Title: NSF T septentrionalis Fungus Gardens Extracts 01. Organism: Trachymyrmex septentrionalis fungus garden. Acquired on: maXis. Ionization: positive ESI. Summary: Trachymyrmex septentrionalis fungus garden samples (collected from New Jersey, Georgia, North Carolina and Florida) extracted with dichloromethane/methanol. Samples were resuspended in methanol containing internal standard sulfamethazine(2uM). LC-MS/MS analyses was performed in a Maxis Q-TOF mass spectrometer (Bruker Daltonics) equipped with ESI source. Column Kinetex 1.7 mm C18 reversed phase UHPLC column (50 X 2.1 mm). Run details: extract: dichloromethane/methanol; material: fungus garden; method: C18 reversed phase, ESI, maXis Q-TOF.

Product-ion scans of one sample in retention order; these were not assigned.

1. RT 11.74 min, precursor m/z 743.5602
(189.1594;19) (195.0013;53) (203.0713;54) (211.1095;23) (221.0771;33) (221.1284;22) (235.1256;23) (249.1102;20) (252.2365;19) (277.1737;25) (286.0528;20) (291.1679;26) (299.2736;30) (311.1943;37) (321.1416;22) (327.1706;20) (332.1608;28) (349.2343;19) (423.1389;21) (431.2081;35) (431.3257;23) (433.3900;23) (474.4280;25) (492.2132;28) (529.4052;21) (576.5045;29) (577.5237;37) (578.5029;26) (599.4921;53) (600.4867;56) (603.5423;100) (604.5430;28) (696.4749;21) (705.4420;21) (741.5071;40) (741.5650;38)

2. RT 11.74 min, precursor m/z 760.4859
(184.0697;8) (184.1132;6) (185.0682;5) (195.0029;25) (195.0811;7) (197.0877;6) (249.1003;8) (257.2260;5) (275.1686;5) (279.2688;7) (283.2606;6) (306.1286;5) (311.1304;8) (327.2224;7) (411.4090;6) (418.2571;5) (433.3624;5) (438.2896;7) (478.2185;14) (482.2589;7) (494.3347;5) (563.5247;7) (585.4921;14) (603.5261;9) (606.5059;5) (617.5515;13) (618.5471;15) (646.4775;5) (649.4575;8) (650.4581;16) (652.5074;6) (680.4575;5) (716.4334;7) (756.5562;6) (757.6465;5) (760.4882;100)

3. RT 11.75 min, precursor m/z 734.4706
(167.9861;2) (182.1895;1) (213.1031;1) (239.2316;1) (261.2519;2) (265.0982;1) (299.1936;3) (301.2069;4) (375.1906;2) (413.2047;6) (415.2316;2) (435.2011;1) (437.2105;2) (441.2259;2) (475.3788;1) (478.2329;11) (479.2475;2) (480.2431;2) (557.5212;1) (565.5220;2) (570.4096;1) (575.5023;12) (584.3163;2) (587.5137;2) (591.5283;4) (592.5430;1) (597.4803;17) (678.4724;1) (679.4600;2) (691.4283;5) (692.4247;2) (695.4630;6) (695.5256;3) (732.5420;1) (732.6179;2) (734.4719;100)

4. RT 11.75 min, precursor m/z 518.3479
(167.9935;100) (169.9921;7) (201.1608;7) (349.3527;4) (352.3083;4) (391.7982;6) (448.4503;7) (515.3565;7) (516.3663;4) (516.4617;8) (518.3528;28)

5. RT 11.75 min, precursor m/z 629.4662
(167.9940;13) (201.0305;9) (215.0482;10) (223.0672;11) (265.1946;17) (266.9954;4) (293.0946;8) (297.0793;10) (299.0630;10) (349.1546;10) (355.0780;11) (356.0520;7) (356.0808;9) (357.0602;8) (369.3090;4) (433.2311;6) (434.2559;11) (489.3061;65) (490.3200;28) (491.3258;12) (521.5206;8) (529.1346;6) (529.3374;6) (534.9623;10) (572.4996;11) (613.5479;3) (614.5890;11) (620.0900;4) (626.5294;6) (626.5829;6) (626.6622;6) (627.4591;8) (629.4654;100)

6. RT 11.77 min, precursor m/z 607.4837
(167.9908;12) (175.0208;12) (194.1261;15) (195.1145;11) (207.1183;11) (215.0480;100) (216.0478;22) (216.0726;17) (260.2068;11) (271.1090;94) (271.2690;6) (272.1073;31) (289.1101;6) (324.2222;10) (344.1516;7) (364.3661;13) (413.4086;9) (415.0349;8) (476.4760;9) (520.5566;11) (568.4715;5) (569.4755;6) (604.4969;7) (604.5652;23) (605.3989;7)

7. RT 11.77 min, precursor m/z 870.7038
(184.0806;3) (223.1782;4) (226.1895;4) (239.1945;2) (245.2348;4) (264.1365;3) (266.1151;4) (273.2596;2) (307.2617;47) (308.2662;27) (309.2783;100) (310.2788;20) (311.2791;4) (329.1643;4) (337.3134;4) (351.2851;3) (354.3045;3) (355.0623;4) (362.1631;4) (417.2390;2) (508.1973;2) (552.1955;3) (556.0676;2) (572.1868;3) (734.4681;5) (735.4682;7) (735.5561;3) (802.5129;3) (809.4666;13) (810.4760;6) (811.4722;2) (866.8145;3) (867.6308;3) (868.5472;2) (868.6829;3)

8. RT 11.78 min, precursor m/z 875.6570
(307.2662;9) (308.2633;3) (309.2758;12) (310.2818;4) (311.2866;3) (326.3226;1) (445.3147;1) (468.2593;1) (480.2562;1) (519.8134;2) (528.9724;2) (530.4841;1) (549.4714;2) (563.3813;1) (590.2556;1) (595.2706;2) (703.0584;1) (712.4974;1) (728.3342;2) (734.4918;1) (748.9272;2) (761.4830;1) (793.5057;1) (794.6034;1) (806.5006;1) (807.3723;1) (809.3998;1) (817.7308;3) (818.7466;2) (819.5285;2) (820.5009;2) (866.6317;1) (872.6192;1) (873.3135;1) (873.6913;1) (875.6585;100)

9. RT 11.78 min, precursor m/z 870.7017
(233.2315;3) (258.9589;3) (289.2581;2) (290.0424;4) (301.0577;3) (307.2626;100) (308.2673;15) (308.3030;4) (309.2786;79) (310.2850;19) (311.2798;5) (321.2704;4) (325.3015;3) (351.2982;5) (377.2234;2) (534.2659;3) (535.4062;2) (554.0044;4) (606.5547;3) (670.4669;2) (702.4771;2) (715.3363;2) (734.4562;4) (734.4993;3) (734.5331;3) (735.4570;3) (809.4598;6) (810.4639;5) (811.4738;7) (837.5161;3)

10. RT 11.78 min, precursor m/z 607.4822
(215.0471;100) (216.0511;14) (222.0815;8) (271.1100;82) (272.1127;8) (290.1263;4) (291.1470;3) (315.2821;3) (369.2578;4) (418.9934;5) (482.2550;4) (536.5115;3) (560.5776;4) (575.5625;5) (577.4293;7) (605.4177;7) (605.4918;4) (605.5800;4)

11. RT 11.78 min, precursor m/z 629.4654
(184.1077;6) (207.0365;5) (216.0494;6) (223.0607;3) (227.0229;7) (248.1354;4) (265.1897;21) (267.0027;5) (269.9746;5) (271.1049;6) (285.0093;8) (293.0885;5) (294.0943;5) (298.0824;7) (303.0168;5) (326.3038;4) (349.1452;3) (355.0643;6) (357.0691;4) (359.2939;5) (433.2394;8) (474.1054;4) (475.4182;5) (488.1420;5) (489.3127;36) (490.3037;15) (497.2010;6) (507.3269;3) (527.5089;4) (546.3466;3) (572.4839;5) (581.9518;3) (585.5283;5) (602.4000;3) (627.5670;5) (629.4661;100)

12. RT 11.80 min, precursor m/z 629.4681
(215.0477;8) (216.0410;5) (224.0624;8) (225.0456;19) (231.1476;10) (265.1924;29) (273.1136;8) (283.2703;10) (284.2681;7) (285.0086;4) (285.2764;11) (299.0598;8) (343.0173;4) (355.0617;10) (359.0728;12) (361.0191;10) (402.2425;7) (433.2392;14) (434.2470;13) (437.0289;5) (458.3683;6) (489.3187;70) (490.3061;17) (506.1981;5) (590.4203;8) (626.4103;8) (627.3952;22) (627.5585;15) (627.6791;7) (629.4645;100)

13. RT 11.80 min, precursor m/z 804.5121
(214.0829;8) (216.9844;7) (217.1102;6) (283.2611;45) (307.2579;19) (308.2659;19) (309.2647;7) (327.2160;8) (353.0965;7) (383.3904;8) (432.1632;6) (492.5163;9) (503.5374;6) (557.1109;9) (557.2769;30) (559.4366;7) (583.2886;12) (599.5038;6) (605.3889;12) (661.3387;24) (662.3486;10) (683.4227;100) (684.4249;51) (685.4275;20) (709.4380;32) (710.4668;9) (711.4496;6) (734.3943;6) (734.4620;38) (735.4739;11) (746.4717;16) (787.4881;52) (788.4861;39) (789.4836;29) (802.5256;15) (802.5664;10)

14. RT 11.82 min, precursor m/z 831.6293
(183.0624;4) (239.0903;5) (267.0846;6) (268.9782;3) (285.0958;3) (308.2670;2) (309.2807;6) (311.2745;3) (323.2875;4) (361.2785;3) (397.2219;2) (417.0497;3) (479.2249;3) (520.2157;4) (550.2153;3) (558.3079;2) (603.5356;3) (608.6259;3) (623.5276;3) (639.6162;2) (687.4670;2) (706.5106;3) (719.4826;4) (727.4277;3) (743.4275;3) (746.3308;3) (760.4905;10) (761.4940;3) (763.5393;3) (766.5503;3) (770.4478;3) (775.4269;3) (787.4980;2) (817.5071;4) (828.8635;3) (831.6283;100)

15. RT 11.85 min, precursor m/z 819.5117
(176.9866;7) (181.1245;11) (198.9746;20) (267.9277;9) (271.1052;6) (285.9073;9) (444.1256;8) (506.2493;7) (515.2853;5) (541.3842;5) (550.4057;6) (551.4111;7) (612.5087;4) (625.0657;6) (664.3305;4) (665.5076;10) (679.4946;6) (700.5751;7) (706.5231;6) (720.7191;5) (748.4965;8) (759.4279;7) (759.4976;6) (760.4910;54) (761.4860;12) (762.5038;16) (763.5228;18) (767.5786;6) (801.2148;6) (815.5466;6) (815.5865;5) (815.8062;5) (816.5695;5) (817.5156;8) (817.6234;15) (819.5161;100)

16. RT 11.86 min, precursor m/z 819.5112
(199.0241;11) (214.0719;7) (223.0928;6) (242.1372;9) (274.0435;9) (277.0534;12) (284.9688;9) (413.1961;9) (428.2446;6) (438.2936;7) (441.8211;8) (515.2782;8) (537.2648;13) (590.5125;6) (595.4093;6) (659.3983;7) (661.5344;9) (679.4449;7) (699.4935;8) (714.4901;7) (719.9907;10) (734.4681;17) (735.4756;8) (736.4990;6) (749.4902;6) (760.4949;52) (761.4900;46) (762.5032;10) (762.5621;6) (790.7277;7) (795.5142;6) (802.6134;9) (816.5941;9) (817.5284;6) (817.5992;7) (819.5114;100)

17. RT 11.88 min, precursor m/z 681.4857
(212.2020;15) (227.0227;15) (285.0070;33) (299.0601;16) (341.0213;27) (355.0684;21) (356.0771;16) (359.0282;100) (360.3091;18) (361.0303;16) (379.3186;21) (380.2979;14) (380.3348;14) (395.3264;25) (397.2317;14) (413.3606;14) (416.0337;14) (429.0788;20) (430.0944;13) (439.1935;17) (495.2738;28) (496.2792;28) (514.3447;25) (538.3127;19) (551.3338;31) (552.3378;20) (559.5377;17) (563.5900;15) (565.3523;32) (607.3938;28) (608.3870;15) (663.4505;66) (664.4551;41) (665.4758;16) (679.7010;21) (681.4803;98)

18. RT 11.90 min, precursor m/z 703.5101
(167.9958;10) (220.2155;12) (226.0465;12) (233.2326;9) (236.1629;8) (237.2218;17) (252.1789;11) (263.1324;8) (281.0564;20) (294.2805;10) (301.0697;8) (311.2695;13) (325.2787;9) (341.0195;7) (355.0718;34) (356.0788;19) (357.0687;8) (358.3212;11) (359.0360;10) (360.0287;24) (373.0977;7) (431.0857;8) (447.1944;9) (449.2132;8) (520.3567;9) (533.2764;8) (559.4831;11) (561.4856;100) (562.4907;36) (563.4888;13) (587.9554;12) (611.9340;9) (636.5367;17) (687.9929;8) (700.5666;14) (700.6769;8)

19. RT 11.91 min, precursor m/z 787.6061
(193.1211;3) (194.9994;2) (261.2576;5) (271.9798;3) (308.2635;5) (432.3194;4) (441.2271;3) (447.1396;2) (447.3262;2) (453.2195;3) (546.2908;3) (549.4926;3) (550.4922;6) (557.2782;3) (590.5213;5) (591.0079;4) (603.3368;3) (646.2170;4) (647.5831;5) (661.3621;2) (684.4233;4) (708.5720;2) (721.4589;5) (727.6037;3) (732.4627;3) (733.4979;2) (734.4657;9) (739.4113;3) (753.4090;2) (753.4644;4) (754.4434;3) (784.5640;4) (785.5300;3) (785.5682;3) (785.6224;2) (787.6015;100)

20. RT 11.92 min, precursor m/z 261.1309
(178.1598;4) (189.1269;16) (235.1531;12) (261.1306;100)

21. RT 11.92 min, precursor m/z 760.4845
(175.0140;2) (184.0730;3) (195.0048;4) (213.1629;2) (246.9540;3) (279.2811;3) (283.2627;3) (285.0131;2) (299.0530;4) (309.1286;3) (413.2186;10) (441.2435;4) (442.2409;4) (456.2462;4) (478.2306;5) (506.2563;4) (538.3543;2) (550.4425;2) (563.5160;2) (564.5126;3) (585.4788;2) (586.4926;3) (603.4905;2) (603.5253;2) (617.5514;4) (618.5487;7) (650.4572;2) (664.4404;2) (717.4531;2) (741.4430;2) (742.6078;2) (757.5427;3) (757.6638;2) (758.5436;2) (758.5908;3) (760.4849;100)

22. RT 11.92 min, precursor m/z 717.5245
(178.1639;2) (220.2102;2) (237.0771;2) (237.2247;4) (265.1917;2) (281.2663;4) (285.2218;2) (309.3013;2) (311.2628;4) (339.2890;3) (413.2034;2) (413.2290;2) (466.2283;3) (478.2262;2) (549.3677;2) (549.5065;3) (550.4883;9) (551.4910;8) (551.5310;3) (572.4770;4) (573.4761;9) (574.4766;5) (575.5026;100) (576.5039;46) (577.5113;12) (578.5145;4) (603.4841;4) (604.4848;3) (671.4470;11) (714.4887;3)

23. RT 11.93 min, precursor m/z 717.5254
(219.2144;2) (237.2195;7) (265.2527;7) (277.2658;2) (280.2620;3) (311.2588;5) (339.2888;8) (416.2184;2) (437.2264;2) (549.4799;3) (550.4878;9) (551.4929;14) (552.4947;3) (571.4714;4) (572.4752;11) (573.4742;9) (574.4849;2) (575.5014;100) (576.5046;40) (577.5103;8) (578.5093;2) (603.4971;7) (604.5344;3) (671.4620;3) (672.4620;2) (714.4874;4) (715.5165;2)

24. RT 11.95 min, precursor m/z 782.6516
(195.0040;26) (195.0305;7) (307.2631;57) (308.2671;25) (309.2806;100) (310.2827;16) (321.0645;7) (322.2878;9) (342.2824;7) (355.0674;6) (356.0740;8) (413.2076;7) (442.2204;6) (455.2511;6) (550.4720;7) (554.3702;6) (555.0261;7) (568.4935;10) (589.5128;8) (597.4877;10) (603.9412;10) (605.5183;9) (617.5563;8) (625.5087;21) (638.4331;6) (639.5259;10) (641.9746;7) (660.6191;6) (723.4860;7) (730.5825;6) (737.5056;13) (737.6082;6) (738.5187;15) (779.4847;11) (780.4800;6) (780.5488;8)

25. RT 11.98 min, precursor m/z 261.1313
(201.1001;11) (204.1503;8) (219.1340;7) (234.1071;5) (259.1601;6) (259.2121;8) (261.1304;100)

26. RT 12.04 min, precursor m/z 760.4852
(167.9810;2) (184.0743;10) (195.0375;2) (197.0859;7) (233.2252;3) (240.1156;2) (252.9810;3) (265.2479;3) (308.2935;4) (335.0128;2) (340.2967;2) (413.2065;7) (415.0322;2) (441.2382;2) (478.2250;6) (479.2400;3) (506.2577;4) (562.4792;2) (563.5035;5) (564.4685;2) (586.4931;2) (589.5219;3) (591.5375;2) (603.4181;2) (603.5411;6) (604.5381;6) (606.5469;3) (617.5486;14) (618.5561;12) (619.5601;5) (650.4602;3) (717.4384;6) (757.4854;4) (757.5259;3) (758.8791;3) (760.4898;100)

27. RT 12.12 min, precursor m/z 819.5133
(198.9731;18) (216.9801;2) (226.9423;2) (254.0897;2) (255.1250;2) (344.8717;2) (413.2087;2) (438.2000;2) (473.3025;2) (489.1323;2) (536.2081;2) (558.2864;2) (575.4953;2) (580.2457;2) (633.5308;2) (646.5187;2) (648.5403;2) (703.3184;2) (723.4515;2) (734.4696;6) (739.4664;2) (748.0092;2) (750.5473;2) (753.6979;2) (759.2682;2) (760.4863;19) (760.6994;2) (761.0943;3) (761.4878;10) (762.5021;3) (763.4949;4) (771.4186;2) (802.4932;4) (816.2215;2) (817.5192;2) (819.5125;100)

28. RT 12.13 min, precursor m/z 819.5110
(186.8262;3) (198.9754;27) (199.0550;3) (216.0405;3) (268.1436;3) (280.2554;3) (284.9716;3) (307.8254;4) (354.1025;3) (362.3108;3) (399.7352;3) (422.0671;3) (475.1730;4) (478.2296;3) (550.4908;3) (563.4986;3) (577.5062;3) (591.5356;3) (592.4951;6) (625.2159;3) (634.5560;4) (670.0350;3) (697.4272;3) (701.6400;3) (735.4078;5) (735.4527;5) (747.4895;3) (753.9408;3) (760.4885;12) (761.4839;14) (763.4928;3) (779.4160;3) (795.8672;5) (801.5190;3) (802.9384;4) (819.5137;100)

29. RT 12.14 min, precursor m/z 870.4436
(194.1268;5) (250.0477;3) (254.1200;3) (267.9226;4) (284.9714;4) (294.2679;4) (304.9349;4) (305.9481;5) (319.2126;4) (324.0395;4) (363.1816;3) (366.8995;7) (378.9117;4) (404.7378;5) (404.9168;3) (435.1683;3) (460.2629;5) (524.8607;4) (563.5104;12) (564.5070;12) (566.5131;3) (601.1735;4) (733.4566;3) (734.4704;100) (735.4691;24) (736.4748;12) (765.4584;3) (786.4944;4) (802.5268;7) (803.5390;12) (805.4873;8) (822.2524;4) (850.4969;4) (866.7766;4) (867.7281;7) (868.7319;6)

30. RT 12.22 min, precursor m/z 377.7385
(180.8878;40) (182.9261;37) (192.9534;32) (210.9652;74) (215.0210;48) (215.9553;29) (221.9558;30) (237.0435;31) (240.9294;22) (247.2486;24) (271.9939;23) (277.9834;33) (295.2018;45) (295.8150;19) (299.1817;48) (303.1096;29) (325.1751;28) (326.9550;29) (337.1866;29) (338.1855;30) (339.2129;100) (358.2343;29) (363.0964;31) (367.0775;31) (376.2087;22)

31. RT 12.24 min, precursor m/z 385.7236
(175.2130;69) (177.9352;41) (192.9571;100) (195.9484;71) (196.9379;41) (197.0134;47) (213.9575;40) (215.9876;47) (225.9425;43) (228.9472;45) (232.9445;41) (234.9717;56) (238.9162;50) (240.9114;45) (261.0176;49) (269.9857;73) (270.0362;43) (283.2800;46) (296.8477;54) (298.8718;41) (307.1441;43) (311.1877;64) (314.9002;54) (317.3559;71) (322.9633;61) (329.1999;91) (329.8227;70) (330.2055;52) (334.1823;43) (337.0389;43) (361.1971;56) (363.0450;41) (367.7780;41) (367.8592;42) (375.1640;96) (383.2222;41)

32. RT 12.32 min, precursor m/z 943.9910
(173.1276;5) (203.0077;4) (230.8891;4) (234.9324;4) (243.9743;6) (250.9406;4) (252.9004;4) (282.2825;6) (347.9294;4) (358.9247;4) (424.0326;4) (424.3516;4) (537.1339;5) (594.2047;4) (619.1541;4) (620.5139;5) (642.5381;4) (679.6369;4) (680.6719;3) (711.5743;4) (719.9830;5) (753.4266;3) (754.9182;3) (761.2933;4) (766.0717;4) (777.6602;4) (788.8959;3) (791.9761;11) (798.1939;5) (802.9857;4) (828.4866;6) (862.7252;5) (872.1604;5) (873.4509;3) (876.4952;4) (943.9902;100)

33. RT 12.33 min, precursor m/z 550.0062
(168.9393;69) (275.8942;65) (310.9021;83) (319.9581;100) (340.7904;68) (361.7864;84) (364.8943;60) (370.9759;88) (375.9967;99) (397.9579;82) (402.1994;94) (405.7379;62) (407.0197;73) (413.2725;80) (415.9869;58) (420.3513;57) (424.4770;66) (432.3265;86) (438.3443;63) (448.7090;60) (451.5122;83) (454.1993;69) (455.1179;71) (463.0688;54) (469.2307;63) (475.1212;69) (477.7501;71) (488.2549;83) (489.1118;61) (502.8706;61) (510.8390;75) (523.8785;58) (527.1563;56) (532.8553;66) (533.1833;58) (543.1477;67)

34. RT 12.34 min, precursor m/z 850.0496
(194.8604;10) (214.9135;6) (263.8903;6) (289.9226;6) (298.9060;8) (308.7698;12) (335.2035;11) (351.1960;7) (351.7786;7) (360.8456;8) (452.7457;7) (524.8530;6) (542.1841;9) (548.9843;8) (565.1172;11) (583.9724;8) (597.6063;7) (636.2782;14) (654.7540;9) (662.2791;11) (663.2255;7) (667.4608;13) (670.1990;10) (672.2924;11) (695.9547;11) (705.7783;8) (708.6868;9) (747.6221;9) (757.9944;8) (761.5024;7) (766.7358;6) (768.5395;9) (808.0007;100) (808.5183;6) (809.0063;22) (845.2038;6)

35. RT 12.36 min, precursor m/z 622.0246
(193.0958;7) (214.9150;6) (251.2299;5) (260.9219;5) (307.9419;8) (343.7322;7) (354.7812;5) (379.7440;6) (381.6811;5) (384.0766;6) (393.3226;15) (399.0768;6) (415.9751;6) (429.7415;8) (431.1232;5) (435.2328;9) (440.7187;6) (470.1669;8) (477.7543;6) (485.0930;6) (493.2844;9) (494.8024;5) (497.6581;6) (500.2529;9) (515.3004;8) (532.8103;9) (535.1671;9) (536.1715;8) (540.0059;11) (544.5860;5) (558.0113;7) (566.3568;7) (580.5142;8) (592.0782;6) (606.6410;5) (622.0243;100)

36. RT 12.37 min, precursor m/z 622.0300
(214.9238;7) (225.1133;8) (290.9179;13) (292.7887;8) (331.9472;10) (332.9276;13) (333.9509;12) (344.7821;11) (346.8935;8) (351.9597;10) (376.8693;9) (390.7426;11) (391.7228;12) (401.7262;8) (427.7694;10) (434.3079;9) (441.3888;9) (455.9941;10) (459.1606;9) (463.4915;9) (469.2678;9) (477.9956;8) (481.3460;11) (483.1786;11) (484.7797;10) (488.1953;11) (491.2010;8) (508.2805;8) (531.1160;12) (540.0095;37) (576.2181;8) (586.2339;9) (590.6296;13) (594.6388;10) (600.7448;9) (622.0252;100)

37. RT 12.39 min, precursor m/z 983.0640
(274.9456;10) (279.0350;7) (308.9312;8) (355.0735;7) (411.8454;8) (431.8858;12) (501.8213;7) (520.7753;7) (649.2919;6) (650.1776;7) (683.2454;14) (740.0184;10) (749.9493;11) (771.2410;9) (775.4451;17) (776.7362;13) (789.4855;7) (791.7741;9) (792.5938;7) (795.8042;8) (795.9193;9) (806.5340;11) (824.5945;8) (825.7037;10) (831.9474;6) (848.8698;7) (849.8811;8) (863.8482;12) (922.0106;100) (922.2343;6) (923.0194;27) (924.0240;8) (927.7416;9) (944.0379;7) (945.0438;10) (962.9196;18)

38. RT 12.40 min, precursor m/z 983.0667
(262.9288;6) (310.8917;10) (326.8950;11) (328.3816;9) (342.9469;11) (421.0317;5) (447.0201;9) (458.8769;5) (463.1480;8) (466.7098;10) (667.9009;11) (742.8087;7) (755.5944;4) (780.9247;7) (785.2240;9) (792.4293;10) (811.6089;11) (815.7298;6) (851.7874;6) (856.7678;8) (861.5073;7) (886.0381;7) (897.9072;5) (902.5056;9) (922.0196;100) (922.1539;5) (922.5856;10) (923.0139;19) (944.0142;5)

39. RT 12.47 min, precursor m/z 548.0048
(236.0611;54) (245.0094;70) (294.9509;59) (308.9211;48) (334.9427;48) (338.0373;85) (338.1653;52) (338.8030;45) (342.9312;100) (347.8628;71) (352.8184;45) (352.9921;66) (355.1928;48) (357.9276;59) (365.7748;46) (368.7913;34) (368.8111;42) (371.2640;83) (381.8840;70) (384.8041;63) (387.1771;30) (397.2873;55) (411.7350;26) (415.8854;45) (431.0999;30) (440.1959;77) (446.8709;42) (449.0890;42) (454.5522;57) (462.9815;48) (473.2830;70) (475.8407;65) (488.0511;65) (489.1093;38) (497.1837;47) (541.8831;57)

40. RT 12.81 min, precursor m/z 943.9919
(279.1538;6) (292.8724;6) (365.1420;11) (402.9091;6) (454.9223;10) (480.4949;10) (481.0120;5) (510.9495;5) (551.8922;5) (562.7499;5) (595.0356;6) (599.3799;4) (616.7048;8) (649.3316;7) (659.3617;5) (674.8298;9) (696.6862;4) (697.2828;7) (722.5607;5) (779.8354;7) (790.7028;4) (807.8431;4) (812.7562;8) (817.8333;6) (842.7450;6) (943.9916;100)
